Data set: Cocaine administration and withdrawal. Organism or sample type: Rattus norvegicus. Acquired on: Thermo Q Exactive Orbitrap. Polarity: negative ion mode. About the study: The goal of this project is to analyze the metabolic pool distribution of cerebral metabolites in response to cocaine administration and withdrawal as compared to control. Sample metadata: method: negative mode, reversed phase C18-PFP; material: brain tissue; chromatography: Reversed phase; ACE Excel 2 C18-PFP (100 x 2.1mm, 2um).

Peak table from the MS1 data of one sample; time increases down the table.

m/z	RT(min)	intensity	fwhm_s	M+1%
680.8	0.67	2.9e4	3	-
622.1	0.67	2.9e4	2	-
116.1	0.67	2.8e4	2	-
321.0	0.67	2.7e4	2	-
275.1	0.67	2.6e4	3	-
388.9	0.67	2.5e4	4	-
587.0	0.67	2.4e4	4	-
207.1	0.67	2.3e4	5	-
231.1	0.67	2.2e4	3	-
410.1	0.67	2.2e4	3	-
911.5	0.67	2.1e4	2	-
710.4	0.67	2.1e4	2	-
870.7	0.67	2.1e4	2	-
581.0	0.67	2.0e4	4	-
588.1	0.67	2.0e4	4	-
203.1	0.67	1.9e4	5	-
177.1	0.67	1.8e4	2	-
923.0	0.67	1.8e4	4	-
708.9	0.67	1.8e4	3	-
389.9	0.67	1.6e4	3	-
667.9	0.67	1.6e4	4	-
786.7	0.67	1.6e4	2	-
716.0	0.67	1.5e4	3	-
656.0	0.67	1.5e4	4	-
617.9	0.67	1.5e4	3	-
202.1	0.67	1.4e4	4	-
930.7	0.67	1.3e4	6	-
784.4	0.67	1.3e4	3	-
453.0	0.67	1.2e4	4	-
411.0	0.68	3.5e4	2	-
285.0	0.68	3.4e4	3	-
443.1	0.68	2.9e4	4	-
274.1	0.68	2.8e4	2	-
103.1	0.68	2.7e4	2	-
216.2	0.68	2.5e4	3	-
396.1	0.68	2.5e4	3	-
250.2	0.68	2.4e4	4	-
277.1	0.68	2.4e4	2	-
127.2	0.68	2.3e4	3	-
159.1	0.68	2.1e4	6	-
407.0	0.68	2.1e4	4	-
219.0	0.68	1.8e4	7	-
364.1	0.68	1.7e4	4	-
486.9	0.68	1.7e4	4	-
423.8	0.68	1.6e4	2	-
523.0	0.68	1.6e4	6	-
982.7	0.68	1.1e4	4	-
903.6	0.68	9.1e3	2	-
369.0	0.68	3.5e4	2	-
742.6	0.68	2.4e4	2	-
433.0	0.68	2.2e4	4	-
409.0	0.68	2.0e4	4	-
575.8	0.68	1.9e4	6	-
417.0	0.68	1.6e4	4	-
780.6	0.68	1.2e4	2	-
578.9	0.69	3.8e4	5	-
375.1	0.69	3.4e4	3	-
205.0	0.69	3.1e4	2	-
189.1	0.69	3.0e4	2	-
553.0	0.69	2.9e4	5	-
714.0	0.69	2.3e4	6	-
543.9	0.69	2.0e4	5	-
914.7	0.69	1.9e4	2	-
574.5	0.69	1.1e4	1	-
920.7	0.70	3.4e4	5	42
693.6	0.70	1.4e4	2	-
888.9	0.70	3.5e4	2	-
698.5	0.70	3.1e4	2	60
721.1	0.70	2.9e4	3	-
866.7	0.70	2.6e4	6	33
720.2	0.70	1.1e4	3	-
323.1	0.71	2.9e4	5	-
883.8	0.71	2.2e4	4	-
720.9	0.71	2.1e4	3	-
692.3	0.71	2.0e4	6	-
701.8	0.71	1.1e4	2	-
371.2	0.71	9.3e3	3	-
138.1	0.71	7.2e3	1	-
696.9	0.72	1.5e4	7	-
874.9	0.72	1.1e4	2	-
100.3	0.72	6.6e3	3	-
879.2	0.72	5.9e3	2	-
192.0	0.72	5.7e3	2	-
281.0	0.72	3.3e4	3	16
456.1	0.72	8.4e3	2	-
690.0	0.72	7.3e3	3	-
537.2	0.72	6.6e3	2	-
206.1	0.72	6.3e3	3	-
699.2	0.72	5.6e3	3	-
439.1	0.73	1.5e4	2	28
423.2	0.73	8.5e3	3	-
707.0	0.73	8.0e3	5	-
612.1	0.73	7.3e3	2	-
520.1	0.73	6.3e3	3	-
723.9	0.73	5.9e3	2	-
706.0	0.74	7.9e3	5	-
188.1	0.74	7.4e3	3	-
847.0	0.74	6.6e3	3	40
566.9	0.74	1.2e4	2	22
606.0	0.74	6.3e3	3	-
159.1	0.75	1.1e4	3	-
160.1	0.75	6.4e3	4	-
365.1	0.76	3.1e4	4	30
233.2	0.76	1.3e4	3	-
367.1	0.76	1.1e4	4	38
420.0	0.76	8.9e3	4	-
729.1	0.76	8.7e3	3	-
412.1	0.76	5.6e3	4	-
259.2	0.77	7.1e3	6	-
228.1	0.77	5.8e3	5	-
478.9	0.77	2.5e4	2	25
648.1	0.77	2.0e4	3	54
144.1	0.77	1.6e4	3	-
278.2	0.77	1.4e4	2	10
372.1	0.77	9.9e3	4	-
531.7	0.77	9.4e3	4	-
421.0	0.77	9.4e3	4	-
448.2	0.77	7.9e3	4	43
527.2	0.77	7.8e3	3	-
275.2	0.77	7.8e3	2	-
196.1	0.77	6.8e3	3	-
351.1	0.78	1.4e4	2	-
531.9	0.78	1.3e4	3	-
251.1	0.78	1.2e4	4	-
795.0	0.78	7.3e3	3	53
528.1	0.78	6.8e3	3	-
545.2	0.78	5.6e3	3	-
239.2	0.79	1.2e4	4	-
313.1	0.79	7.9e3	3	-
267.2	0.79	7.3e3	2	-
308.2	0.79	6.8e3	2	-
756.8	0.80	3.3e4	2	30
335.1	0.80	2.8e4	3	-
485.0	0.80	2.7e4	2	29
424.4	0.80	1.3e4	5	-
262.2	0.80	7.7e3	3	-
216.2	0.80	7.6e3	4	-
296.2	0.80	6.7e3	2	-
405.2	0.80	5.5e3	4	35
323.2	0.80	5.3e3	4	-
601.2	0.80	2.3e4	4	17
256.2	0.80	2.0e4	3	-
443.0	0.80	1.7e4	4	-
839.1	0.80	1.4e4	2	46
844.9	0.80	1.4e4	2	56
563.1	0.80	7.4e3	2	-
760.2	0.80	6.0e3	2	31
691.2	0.80	6.0e3	3	-
455.1	0.80	5.8e3	4	-
713.8	0.80	5.8e3	1	64
86.0	0.80	5.5e3	2	-
951.0	0.80	5.3e3	3	-
892.9	0.81	3.4e4	2	38
181.1	0.81	1.4e4	3	-
201.1	0.81	1.3e4	3	-
705.1	0.81	1.3e4	2	-
238.1	0.81	8.5e3	3	-
685.2	0.81	6.4e3	3	-
825.1	0.81	6.3e3	1	-
565.0	0.81	6.1e3	3	44
334.5	0.81	5.4e3	3	-
321.2	0.82	1.2e4	2	-
194.1	0.82	1.0e4	3	-
700.3	0.82	5.3e3	2	47
196.2	0.83	1.7e4	2	-
292.2	0.83	1.2e4	2	-
325.2	0.83	6.4e3	2	36
236.1	0.83	2.3e4	2	-
266.1	0.83	1.1e4	2	-
554.3	0.83	6.1e3	2	32
647.1	0.84	8.3e3	3	54
215.2	0.84	7.4e3	2	-
206.1	0.84	7.1e3	2	-
970.1	0.84	5.7e3	2	42
359.1	0.85	2.2e4	2	26
820.1	0.85	1.2e4	2	35
276.1	0.85	1.0e4	2	-
781.8	0.85	8.9e3	2	32
545.3	0.85	7.6e3	3	-
703.0	0.85	5.6e3	5	45
710.9	0.86	2.5e4	3	44
763.2	0.86	1.9e4	7	29
605.0	0.86	1.3e4	2	-
710.1	0.86	5.6e3	7	-
235.0	0.87	3.7e4	2	-
387.0	0.87	2.1e4	2	19
262.1	0.87	1.2e4	2	-
456.0	0.87	9.1e3	2	24
414.0	0.87	6.8e3	1	-
178.2	0.87	5.6e3	1	-
208.1	0.87	5.6e3	3	-
567.1	0.88	7.9e3	2	34
172.1	0.88	6.1e3	2	-
318.1	0.89	1.2e4	2	25
513.1	0.89	7.3e3	3	21
519.2	0.89	6.4e3	1	52
461.1	0.90	2.6e4	3	26
831.0	0.90	2.0e4	2	35
587.0	0.91	9.2e3	3	-
734.3	0.91	8.0e3	2	25
647.1	0.92	9.7e3	2	30
346.2	0.92	7.1e3	2	-
333.2	0.92	6.9e3	2	35
222.1	0.92	5.7e3	2	-
862.1	0.93	3.1e4	2	31
265.1	0.93	1.2e4	2	-
612.3	0.93	5.9e3	2	48
867.1	0.94	2.4e4	2	27
357.1	0.94	2.1e4	2	18
949.2	0.94	1.0e4	2	-
263.1	0.94	8.0e3	2	-
589.1	0.95	2.7e4	2	15
480.1	0.95	1.3e4	2	25
288.2	0.95	6.1e3	3	-
971.1	0.95	5.9e3	1	54
187.1	0.96	1.1e4	3	18
542.3	0.96	1.1e4	2	34
205.1	0.96	6.8e3	3	23
200.2	0.96	5.3e3	4	-
372.2	0.97	2.7e4	2	16
245.2	0.97	1.4e4	2	13
193.1	0.97	1.6e4	3	-
872.9	0.97	1.3e4	4	45
413.2	0.98	2.2e4	5	31
243.1	0.98	1.8e4	2	-
111.2	1.00	1.2e4	3	-
147.1	1.00	8.1e3	2	-
925.2	1.01	2.1e4	10	35
249.1	1.01	6.7e3	2	-
849.0	1.01	6.5e3	4	42
767.0	1.01	1.5e4	4	27
230.2	1.02	8.7e3	3	-
262.1	1.02	6.2e3	2	18
121.0	1.03	2.2e4	5	-
196.1	1.03	1.2e4	2	-
253.1	1.04	3.0e4	3	-
397.1	1.04	2.0e4	2	22
631.1	1.04	1.9e4	2	29
303.0	1.04	1.5e4	3	17
447.1	1.04	1.4e4	2	18
729.1	1.04	1.2e4	3	58
154.1	1.04	1.0e4	3	-
245.2	1.04	8.2e3	3	-
978.2	1.04	2.0e4	3	-
402.1	1.04	1.5e4	2	16
976.0	1.04	1.5e4	3	53
271.1	1.04	1.0e4	3	-
217.1	1.04	9.4e3	3	21
533.2	1.04	9.0e3	3	31
628.1	1.04	7.9e3	2	-
337.1	1.04	7.0e3	2	-
302.2	1.04	5.3e3	3	-
145.0	1.05	1.2e4	2	-
242.1	1.06	1.9e4	2	-
254.1	1.07	2.3e4	2	-
165.0	1.08	2.2e4	8	-
183.0	1.08	3.3e4	8	-
848.9	1.08	5.4e3	5	63
413.9	1.09	7.6e3	2	-
849.2	1.10	6.0e3	3	57
299.1	1.11	3.3e4	2	13
865.0	1.11	6.3e3	4	-
286.0	1.12	1.3e4	2	-
577.2	1.12	3.7e4	3	19
355.1	1.12	1.2e4	3	19
322.2	1.12	8.3e3	2	25
553.0	1.12	8.2e3	3	39
632.1	1.12	8.0e3	2	31
276.1	1.13	1.9e4	3	-
542.2	1.14	7.0e3	2	49
233.1	1.15	1.1e4	2	21
359.1	1.17	1.0e4	3	-
929.1	1.17	9.2e3	2	42
135.0	1.18	2.6e4	3	10
216.1	1.19	1.2e4	2	13
413.2	1.19	7.2e3	2	-
180.1	1.20	1.1e4	2	21
358.2	1.20	1.3e4	2	-
235.0	1.23	2.0e4	4	-
191.1	1.24	2.8e4	3	19
236.1	1.24	1.7e4	4	25
190.1	1.24	8.1e3	4	-
206.1	1.24	2.5e4	3	15
446.9	1.24	1.2e4	2	25
277.2	1.24	8.8e3	5	-
299.1	1.24	6.4e3	2	26
466.0	1.25	1.9e4	2	27
205.1	1.25	8.3e3	5	-
210.1	1.26	6.0e3	3	-
495.0	1.27	9.4e3	2	-
993.2	1.27	7.3e3	2	-
461.2	1.28	1.4e4	2	18
396.2	1.28	9.2e3	2	43
335.1	1.29	6.3e3	2	-
575.2	1.30	3.8e4	3	-
901.3	1.30	8.2e3	2	-
398.2	1.31	2.7e4	2	18
137.0	1.31	9.3e3	2	-
273.1	1.32	2.2e4	2	-
582.3	1.32	1.1e4	2	38
499.3	1.32	8.2e3	2	52
588.3	1.32	5.6e3	3	43
470.2	1.32	5.4e3	2	37
370.1	1.32	1.5e4	2	30
473.1	1.32	9.3e3	2	28
491.3	1.32	7.0e3	3	-
656.2	1.33	3.6e4	2	17
385.2	1.33	3.4e4	2	21
802.7	1.33	1.5e4	3	-
760.2	1.33	1.2e4	2	27
515.0	1.33	1.0e4	2	-
433.2	1.33	5.5e3	2	-
329.2	1.34	1.1e4	2	-
623.0	1.34	8.5e3	1	-
560.2	1.34	6.5e3	1	24
148.1	1.34	5.4e3	3	-
224.1	1.35	2.1e4	2	-
116.1	1.35	1.1e4	2	-
581.3	1.35	1.1e4	2	-
876.7	1.35	6.5e3	2	-
379.2	1.35	6.5e3	3	-
188.1	1.36	2.1e4	2	20
930.2	1.36	7.2e3	2	-
401.2	1.36	2.1e4	2	33
661.9	1.36	1.9e4	1	17
358.2	1.36	1.4e4	2	29
922.2	1.36	1.3e4	2	-
158.3	1.36	5.7e3	2	-
274.1	1.37	2.3e4	2	-
966.4	1.37	5.7e3	1	-
340.1	1.37	5.3e3	3	-
194.0	1.38	3.6e4	2	19
440.3	1.38	1.0e4	2	25
215.1	1.38	5.8e3	3	-
521.3	1.39	1.6e4	2	-
190.1	1.39	6.8e3	2	-
341.1	1.39	5.3e3	4	-
281.2	1.39	5.3e3	3	-
155.1	1.39	1.6e4	2	-
306.1	1.39	7.7e3	4	20
588.0	1.39	5.5e3	1	-
412.1	1.39	5.3e3	2	-
374.0	1.40	2.9e4	2	-
423.0	1.40	2.7e4	1	39
386.2	1.40	2.5e4	2	17
344.2	1.40	1.5e4	2	29
370.2	1.40	7.4e3	2	-
201.2	1.40	5.8e3	2	-
329.1	1.40	3.0e4	2	17
553.8	1.40	2.1e4	2	17
381.2	1.41	3.0e4	2	28
310.1	1.41	2.8e4	2	21
404.2	1.41	1.7e4	2	12
397.9	1.41	6.8e3	2	-
726.1	1.41	6.3e3	1	-
146.1	1.43	8.0e3	2	-
197.0	1.43	6.9e3	5	-
140.1	1.43	5.4e3	2	-
380.2	1.43	1.3e4	2	-
302.1	1.43	1.1e4	2	-
204.0	1.44	2.5e4	2	-
290.1	1.44	9.9e3	2	-
489.9	1.44	7.4e3	2	-
400.1	1.45	1.2e4	3	20
422.2	1.45	1.1e4	2	-
317.1	1.45	7.5e3	3	-
206.1	1.45	6.0e3	2	-
160.1	1.45	5.5e3	2	-
482.1	1.46	1.1e4	3	48
224.1	1.46	1.1e4	2	-
454.2	1.46	1.0e4	2	47
768.9	1.46	8.4e3	2	-
472.0	1.46	6.3e3	2	46
236.1	1.46	2.0e4	2	24
429.2	1.46	1.3e4	2	35
484.0	1.46	1.2e4	2	24
453.2	1.46	1.2e4	2	-
272.2	1.46	7.5e3	2	-
243.2	1.47	3.1e4	2	28
440.2	1.47	1.4e4	2	22
166.1	1.47	5.7e3	2	-
167.1	1.48	1.6e4	3	20
465.2	1.48	1.3e4	2	37
469.5	1.48	9.7e3	3	43
238.0	1.48	6.7e3	2	-
583.3	1.48	5.6e3	2	-
324.1	1.49	3.6e4	2	13
350.1	1.49	3.0e4	5	22
221.1	1.49	2.2e4	2	21
541.1	1.49	1.3e4	2	29
219.1	1.49	1.1e4	2	-
289.1	1.49	7.2e3	2	-
235.2	1.49	6.0e3	2	-
438.0	1.49	5.7e3	3	42
206.1	1.50	1.9e4	2	-
301.2	1.50	1.2e4	2	-
650.2	1.50	6.1e3	2	-
499.2	1.50	5.9e3	2	-
647.2	1.50	5.7e3	3	35
848.9	1.50	5.5e3	1	-
